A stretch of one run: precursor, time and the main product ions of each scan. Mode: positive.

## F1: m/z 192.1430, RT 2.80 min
tall (> 25 %)	106.0682 120.0847 121.0914 134.1005
medium (5–25 %)	77.0416 91.0593 92.0609 94.0689 107.0759 108.0843 118.0701 119.0761 122.0983 135.1072 148.1157 151.0573 158.0974 165.0750 178.0822
short (≤ 5 %)	79.0582 93.0743 105.0730 107.0531 115.0622 132.0827 133.0884 189.0808 190.0789

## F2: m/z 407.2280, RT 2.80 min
tall (> 25 %)	103.0570 120.0839 259.1481
medium (5–25 %)	95.0902 111.0942 123.0969 124.1038 133.1061 145.1048 166.9870 167.0700 168.0940 183.9372 192.1461 198.9535 205.9842 220.0003 223.0999 224.1001 249.1659 260.1528 264.9945 276.1671 309.2187 321.0581 322.0653 388.1092 391.0874

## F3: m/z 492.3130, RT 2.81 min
tall (> 25 %)	137.0726 492.3119
medium (5–25 %)	213.1261 290.1143 308.1296 350.2409 378.2330
short (≤ 5 %)	129.0727 138.0790 146.1291 147.0616 173.1327 196.0006 217.1930 244.1367 247.1549 248.1062 248.1455 249.1055 266.1143 289.2369 305.9868 320.1494 351.2439 379.2393 397.2652 456.2944 474.3074

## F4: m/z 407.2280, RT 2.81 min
tall (> 25 %)	91.0489 93.0742 95.0891 103.0595 111.0941 112.0952 119.0880 120.0579 131.0527 162.1344 167.0656 167.0893 168.0921 198.1431 205.9924 220.0090 222.1041 223.1077 225.1017 229.1402 248.0417 254.9900 259.1498 266.1216 271.1486 290.9957 293.0003 390.0917

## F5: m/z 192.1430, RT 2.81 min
tall (> 25 %)	106.0690 120.0852 121.0918 134.1012 148.1167
medium (5–25 %)	77.0411 79.0568 91.0585 94.0694 105.0731 107.0756 115.0590 117.0711 118.0693 119.0756 122.0989 132.0826 135.1027 149.1219 151.0569 158.1048 178.0827 189.0749
short (≤ 5 %)	93.0610 107.0528 108.0858 159.1091 165.0739

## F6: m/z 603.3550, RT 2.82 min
tall (> 25 %)	204.1064 288.1664 380.2287 603.3566
medium (5–25 %)	105.0737 117.0763 129.0720 131.0701 136.1144 139.1243 140.1130 162.1326 172.0787 219.1291 286.1860 288.1519 289.1639 329.0275 353.1541 381.2317 382.2536 390.2356 391.0804 422.2337 489.2575 504.7904 511.2827 541.3564

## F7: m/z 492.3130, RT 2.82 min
tall (> 25 %)	137.0732 492.3152
medium (5–25 %)	122.1048 248.1078 290.1192 308.1318 350.2418 378.2274 379.2285
short (≤ 5 %)	77.0427 91.0580 119.0915 120.0861 138.0697 152.0396 169.1071 186.1216 187.0780 192.1435 199.0958 227.1689 238.1712 249.1655 252.9658 284.1772 298.1276 351.2517 382.2579

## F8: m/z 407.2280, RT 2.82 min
tall (> 25 %)	95.0836 103.0593 108.0861 111.0993 112.1078 122.0965 131.0526 167.0834 168.0961 224.9688 225.9730 259.1493 264.9816 304.0138 321.0616 338.8596 351.2198
medium (5–25 %)	91.0576 121.0673 136.0835 166.1238 167.0610 207.0066 219.0122 224.0987 291.0055 305.1352 346.1660

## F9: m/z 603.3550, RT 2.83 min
tall (> 25 %)	204.1046 288.1650 380.2281 585.3401
medium (5–25 %)	128.0697 130.0560 140.1125 164.1115 171.0843 182.1105 197.1720 198.1185 200.1051 243.1303 264.1533 288.1295 301.9868 355.2067 381.2419 399.2306 404.2314 405.2329 422.2418 506.2706 511.2807 559.3621 587.3692 603.3563

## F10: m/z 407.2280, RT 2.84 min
tall (> 25 %)	103.0590 107.0573 111.0979 185.0733 250.9791 259.1506 291.0022
medium (5–25 %)	79.0625 91.0586 93.0756 109.0802 112.1188 124.1000 131.0550 145.1051 167.0687 167.0845 180.1181 197.1135 209.8865 213.1502 224.0988 238.9859 263.3141 275.0845 321.0328 323.0486 332.0454

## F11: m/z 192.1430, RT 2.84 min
tall (> 25 %)	106.0694 120.0845 121.0917 134.1009
medium (5–25 %)	77.0416 80.0535 91.0587 93.0623 107.0752 108.0835 118.0695 119.0764 122.0995 132.0847 135.1056 148.1156
short (≤ 5 %)	79.0575 92.0566 93.0725 105.0727 107.0460 115.0540 144.0853 149.1270 152.0661 165.0750 178.0812 190.0827

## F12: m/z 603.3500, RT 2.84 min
tall (> 25 %)	288.1627 380.2307 381.2285
medium (5–25 %)	122.0997 145.1023 175.1373 197.1309 204.1071 235.1304 286.1891 330.1747 331.2341 336.1935 352.2307 354.2459 382.2394 422.2317 422.2567 424.2656 469.1216 505.3383 511.2890 512.2867 513.2972 535.3777 538.1171 585.3325 587.3577

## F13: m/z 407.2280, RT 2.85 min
tall (> 25 %)	103.0589 105.0712 111.0970 123.0950 131.0562 185.1142 204.1486 259.1528 260.1541 290.9997
medium (5–25 %)	94.0663 95.0909 107.0499 109.0803 131.0870 167.0868 199.1095 199.1477 219.0103 238.9740 239.9820 245.1199 248.1281 251.9753 260.1689 268.9974 293.0218 346.1966

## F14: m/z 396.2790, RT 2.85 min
tall (> 25 %)	121.0939 131.0927 136.0636 142.0508 149.1224 192.1437 225.1413 263.1614 334.2894
medium (5–25 %)	77.0397 91.0618 98.0673 103.0548 104.0565 107.0951 108.0863 120.0828 145.1071 155.0913 164.1546 167.0646 175.1347 183.1220 195.1050 209.1314 213.1249 311.1773 353.2226

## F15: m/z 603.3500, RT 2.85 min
tall (> 25 %)	288.1670 380.2306 382.2429
medium (5–25 %)	124.1047 137.1103 139.1329 140.1125 154.1657 160.0815 165.0643 186.0922 197.1551 204.1145 211.1483 220.1648 239.1156 243.1434 248.1740 290.1830 330.1830 361.1566 381.2375 383.2430 424.2511 506.3060 511.2967 587.3547 603.3573

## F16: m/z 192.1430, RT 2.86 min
tall (> 25 %)	106.0691 120.0847 134.1008
medium (5–25 %)	77.0416 91.0586 92.0536 107.0757 108.0812 118.0685 119.0755 121.0906 122.1003 135.1065 148.1159 149.1208 158.1005 159.1046
short (≤ 5 %)	79.0586 93.0591 94.0680 105.0696 115.0581 117.0747 119.0906 132.0823 144.0842 152.0610 178.0856

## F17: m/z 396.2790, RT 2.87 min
tall (> 25 %)	121.0918 136.0668 149.1243 192.1427
medium (5–25 %)	91.0553 93.0750 105.0746 120.0845 122.1000 124.0371 134.1012 135.1052 137.0691 142.0523 148.0676 148.1180 150.1280 155.0642 159.1074 160.1177 164.1121 174.1323 176.1116 193.1427 220.1380 256.1653 268.1564 326.2140

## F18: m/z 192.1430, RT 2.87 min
tall (> 25 %)	106.0688 120.0849 121.0912 134.1008
medium (5–25 %)	77.0431 91.0576 105.0738 107.0747 118.0694 119.0748 122.1003 133.0923 135.1054 144.0855 148.1155 165.0711 178.0833
short (≤ 5 %)	79.0589 80.0530 92.0540 93.0598 93.0727 94.0700 108.0839 115.0567 149.1251 158.1006 159.0994

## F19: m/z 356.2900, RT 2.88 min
tall (> 25 %)	74.0639 95.0887 102.0586 120.0695
medium (5–25 %)	69.0729 79.0572 81.0725 84.0472 88.0427 91.0543 93.0742 99.0812 106.0530 107.0899 109.1081 121.1055 131.0741 135.1195 211.1512
short (≤ 5 %)	75.0669 77.0380 83.0901 97.1009 102.0900 121.0725 159.1230 176.1094 303.2121

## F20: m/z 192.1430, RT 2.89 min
tall (> 25 %)	106.0694 120.0833 134.1010
medium (5–25 %)	77.0435 79.0577 91.0574 94.0695 107.0754 118.0697 119.0757 121.0905 122.0988 132.0849 135.1032 148.1160 149.1233 158.1016 159.1093 178.0841
short (≤ 5 %)	93.0728 105.0737 108.0816 115.0572 117.0760 133.0924 144.0835 151.0576 174.1339

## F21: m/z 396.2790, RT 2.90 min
tall (> 25 %)	121.0935 134.1007 136.0671 142.0534 148.0663 149.1230 192.1442
medium (5–25 %)	107.0774 120.0845 122.1000 131.0934 135.1065 142.1221 148.1176 159.1090 174.1305 175.1346 176.1119 193.1506 196.1036 198.1226 211.1284 225.1484 283.1899 284.1885 285.2058 311.1838 334.2845

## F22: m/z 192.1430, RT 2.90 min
tall (> 25 %)	106.0684 120.0845 134.1005
medium (5–25 %)	77.0402 91.0562 92.0535 94.0687 105.0752 107.0762 117.0716 118.0692 119.0769 121.0916 122.0997 132.0858 135.1038 148.1162 158.1016 178.0823
short (≤ 5 %)	93.0741 108.0829 115.0573 133.0900 144.0885 149.1210 151.0584 152.0643 189.0738

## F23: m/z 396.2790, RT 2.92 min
tall (> 25 %)	121.0933 134.0982 136.0656 142.0521 176.1141 178.1260 192.1436 211.1255 213.1432 241.1755 283.1899 311.1811
medium (5–25 %)	120.0835 122.0980 133.0896 148.0656 148.1166 149.1213 159.1066 193.1451 197.1141 212.1380 225.1410 239.1585 240.1381 269.1746 284.1947 311.2253

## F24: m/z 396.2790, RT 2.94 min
tall (> 25 %)	122.0995 134.1013 142.0500 148.0659 149.1268 176.1122 178.1260 192.1434 212.1342 220.1385 225.1397 239.1621 240.1317 241.1749 269.1683 282.1823 283.1842 284.1926 311.2204
medium (5–25 %)	121.0909 135.1066 136.0633 136.1138 146.0973 172.1120 211.1288 240.1700 311.1838

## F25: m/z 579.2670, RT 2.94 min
tall (> 25 %)	407.2278 408.2316
medium (5–25 %)	195.0314 363.2013
short (≤ 5 %)	182.1245 213.0912 217.1260 241.0892 364.2074 389.2156 409.2365

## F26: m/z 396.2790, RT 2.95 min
tall (> 25 %)	105.0672 121.0944 122.0975 134.1023 136.0662 142.0508 146.0958 148.1177 176.1111 178.1299 190.1297 192.1442 198.1243 212.1389 225.1445 239.1633 240.1293 240.1649 241.1757 251.1628 266.1910 268.1660 283.1868 284.1943 285.2063 298.2039 311.2221
medium (5–25 %)	282.1770

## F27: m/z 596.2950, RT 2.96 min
tall (> 25 %)	407.2286
medium (5–25 %)	212.0588 241.0904 408.2321
short (≤ 5 %)	105.0716 141.0196 213.0927 217.1273 409.2346

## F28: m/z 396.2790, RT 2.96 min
tall (> 25 %)	136.0624 142.0506 148.0563 176.1121 177.1241 192.1446 211.1315 212.1342 220.1390 225.1450 239.1577 240.1645 241.1763 284.1878
medium (5–25 %)	91.0547 120.0847 122.1022 133.0975 134.1008 147.1081 187.1194 193.1422 240.1342 253.1744 283.1906 310.2163 355.2473 381.2674

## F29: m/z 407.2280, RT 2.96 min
tall (> 25 %)	81.0736 95.0890 110.0994 111.0916 112.0723 119.0910 120.0852 122.9754 134.1032 146.1019 159.9317 164.1069 168.1015 171.0565 175.1352 181.1360 215.1237 224.9575 230.1565 234.9864 236.1495 249.2050 259.1472 260.1502 292.9722 302.9856 305.9955
medium (5–25 %)	136.0728

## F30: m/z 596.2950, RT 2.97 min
tall (> 25 %)	407.2284
medium (5–25 %)	212.0590 241.0884 408.2320
short (≤ 5 %)	105.0720 141.0208 213.0617 213.0941 217.1248 409.2310

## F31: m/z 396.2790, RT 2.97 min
tall (> 25 %)	120.0835 136.1199 142.0516 167.0650 176.1128 178.1265 192.1475 240.1292 241.1781 295.1848
medium (5–25 %)	95.0902 109.0979 132.0826 143.0592 172.1140 190.1281 196.1088 212.0797 212.1327 224.1322 239.1643 265.1445 267.1507 280.1449 284.2010 285.2035 311.1825 334.2785

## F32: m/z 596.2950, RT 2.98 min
tall (> 25 %)	407.2267 408.2296
medium (5–25 %)	212.0585 217.1250 241.0885
short (≤ 5 %)	213.0599 213.0936 407.2853 409.2316

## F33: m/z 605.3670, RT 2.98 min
tall (> 25 %)	382.2431 605.3688
medium (5–25 %)	290.1773 380.2606 383.2464 424.2590 587.3627
short (≤ 5 %)	88.0449 105.0738 111.0322 119.0991 132.0460 138.0592 204.1052 268.1793 288.1935 291.1837 312.1290 384.2527 396.2614 474.2960 513.2914 513.3214 514.3009 588.3620

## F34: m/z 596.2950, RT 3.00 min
tall (> 25 %)	407.2265 408.2303
medium (5–25 %)	212.0585
short (≤ 5 %)	213.0911 217.1254 241.0895 409.2343

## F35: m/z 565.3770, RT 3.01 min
tall (> 25 %)	70.0683 91.0580 105.0741 119.0891 136.1165 145.1055 157.1047 164.1113 169.1063 182.1221 183.1225 211.1542 225.1693 253.1663
medium (5–25 %)	93.0740 131.0903 133.1041 143.0885 147.1210 155.0904 162.0963 174.0960 181.1039 193.1066 211.1157 212.1146 234.1193 235.1557

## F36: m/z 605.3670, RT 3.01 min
tall (> 25 %)	382.2437 605.3684
medium (5–25 %)	204.1060 290.1786 380.2600 383.2463 424.2560 587.3591
short (≤ 5 %)	136.1180 152.0729 159.0854 164.1084 268.1766 287.1934 288.1994 291.1758 296.1736 328.1861 332.1878 381.2732 384.2444 513.3038 588.3588

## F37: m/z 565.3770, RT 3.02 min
tall (> 25 %)	70.0695 91.0590 119.0895 133.1067 136.1166 143.0910 145.1061 157.1056 164.1130 169.1060 182.1208 183.1225 211.1530 225.1714 253.1666
medium (5–25 %)	93.0734 105.0754 108.0854 122.0641 129.0745 131.0908 155.0903 174.0950 197.1381 211.1150 212.1152 234.1174 235.1553

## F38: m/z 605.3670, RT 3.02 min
tall (> 25 %)	382.2417 605.3644
medium (5–25 %)	290.1789 383.2455 424.2529 587.3574
short (≤ 5 %)	204.1049 275.1931 291.1797 332.1906 378.2473 380.2642 381.2624 384.2464 425.2580 441.2853 473.2840 513.3031 588.3612

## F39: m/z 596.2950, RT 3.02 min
tall (> 25 %)	407.2292
medium (5–25 %)	212.0587 241.0924 408.2321
short (≤ 5 %)	93.0741 133.1050 141.0222 213.0957 217.1267 218.1294 329.1813 409.2388

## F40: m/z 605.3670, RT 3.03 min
tall (> 25 %)	382.2440 605.3691
medium (5–25 %)	204.1063 290.1808 380.2629 383.2473 424.2595 587.3577
short (≤ 5 %)	164.1117 172.0836 186.0876 268.1769 287.1898 288.2030 291.1808 384.2606 406.2388 423.2709 425.2596 441.2838 495.2894 513.3085 543.3675 588.3605

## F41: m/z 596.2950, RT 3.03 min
tall (> 25 %)	407.2295
medium (5–25 %)	212.0592 241.0892 408.2312
short (≤ 5 %)	86.0637 105.0737 117.0751 123.0122 129.0734 134.1075 136.0671 141.0207 143.0902 145.1058 157.1072 158.1111 213.0621 213.0959 217.1279 227.1661 245.1278 259.1428 283.2029 409.2359 484.2997

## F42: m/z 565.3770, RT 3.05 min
tall (> 25 %)	70.0689 91.0586 105.0728 119.0895 131.0884 136.1173 143.0903 145.1044 155.0902 157.1068 164.1133 169.1067 174.0967 182.1221 183.1208 211.1521 225.1681 253.1630
medium (5–25 %)	93.0740 108.0851 129.0751 133.1058 162.0950 188.1120 200.1122 211.1202 234.1180 235.1505

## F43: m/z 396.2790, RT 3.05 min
tall (> 25 %)	120.0794 142.0518 172.1094 192.1371 296.2236 378.2794
medium (5–25 %)	84.0528 86.1000 97.0708 98.0270 130.0578 134.0982 147.0983 178.1259 189.1129 190.1281 192.1516 206.1163 208.0978 211.1488 224.1311 225.1470 236.1080 244.1271 262.1676 295.2316 334.2715 364.1843

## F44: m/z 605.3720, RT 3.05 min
tall (> 25 %)	382.2435 605.3680
medium (5–25 %)	290.1818 380.2695 383.2467 424.2529
short (≤ 5 %)	111.0323 138.0965 172.0809 204.1018 268.1698 288.2040 291.1805 378.2513 384.2506 425.2542 491.3051 495.2910 513.2983 543.3693 587.3588 588.3677 589.3478

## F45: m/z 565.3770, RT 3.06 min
tall (> 25 %)	70.0676 91.0564 105.0745 117.0740 119.0891 131.0901 133.1033 136.1172 143.0901 145.1054 146.1045 157.1063 160.0786 164.1095 169.1025 174.0964 181.1094 182.1217 183.1245 197.1009 211.1562 225.1676 253.1639
medium (5–25 %)	155.0884 171.1226 193.1063 235.1519 254.1665

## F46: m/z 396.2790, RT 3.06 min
tall (> 25 %)	142.0505 167.0625 192.1427 334.2802
medium (5–25 %)	81.0710 84.0483 91.0581 120.0831 121.0936 134.1022 138.1538 149.1239 159.0868 159.1007 167.0971 168.0697 169.1679 172.0811 182.0588 193.1392 201.0656 209.1404 227.0290 260.1598 278.0003 281.1798 283.1919 378.2744

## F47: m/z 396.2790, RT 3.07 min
tall (> 25 %)	142.0527 192.1436 334.2783 341.2300 378.2657
medium (5–25 %)	132.0885 134.1006 147.1045 148.1143 153.0583 154.0763 162.1300 167.0889 171.1160 174.1323 178.1276 182.0862 189.1076 195.1141 211.1213 215.9837 223.1470 249.1443 295.2213 295.2395 317.1646 321.2026 396.2823

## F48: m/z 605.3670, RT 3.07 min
tall (> 25 %)	382.2442 605.3638
medium (5–25 %)	204.1052 290.1802 383.2479 424.2534 587.3623
short (≤ 5 %)	93.0712 140.0800 145.1077 154.1265 174.1284 186.0976 192.1399 221.1364 273.1760 370.3838 380.2333 380.2670 381.2350 384.2503 396.2392 495.3058 513.3166 543.3615 562.3775 568.7613 588.3629

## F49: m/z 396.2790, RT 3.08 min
tall (> 25 %)	142.0515 334.2747
medium (5–25 %)	70.0692 105.0808 119.0878 124.0429 130.0537 134.1016 135.1074 137.1354 143.0497 144.0905 155.0868 166.1336 167.0676 171.1105 184.1142 192.1012 192.1364 223.1424 239.0891 254.9627 262.1591 278.1527 291.1556 378.2791 379.2435 379.2608

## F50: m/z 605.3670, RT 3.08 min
tall (> 25 %)	382.2437
medium (5–25 %)	204.1045 290.1783 380.2574 383.2484 424.2513 425.2469 587.3514 605.3726
short (≤ 5 %)	108.0858 136.0668 140.1107 143.0917 166.1289 167.0918 179.0918 197.0993 225.1564 246.1204 252.9662 288.1603 291.1800 296.1681 381.2416 384.2480 495.2915 559.3698 588.3652

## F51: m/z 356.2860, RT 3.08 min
tall (> 25 %)	74.0633 81.0725 102.0591 120.0697
medium (5–25 %)	77.0423 79.0581 83.0903 84.0475 91.0567 93.0729 95.0883 106.0519 107.0904 109.1063 121.0728 121.1055 135.1201
short (≤ 5 %)	56.0529 67.0575 69.0733 75.0683 103.0616 105.0749 108.0877 133.0974 151.1313 227.8908 292.2610
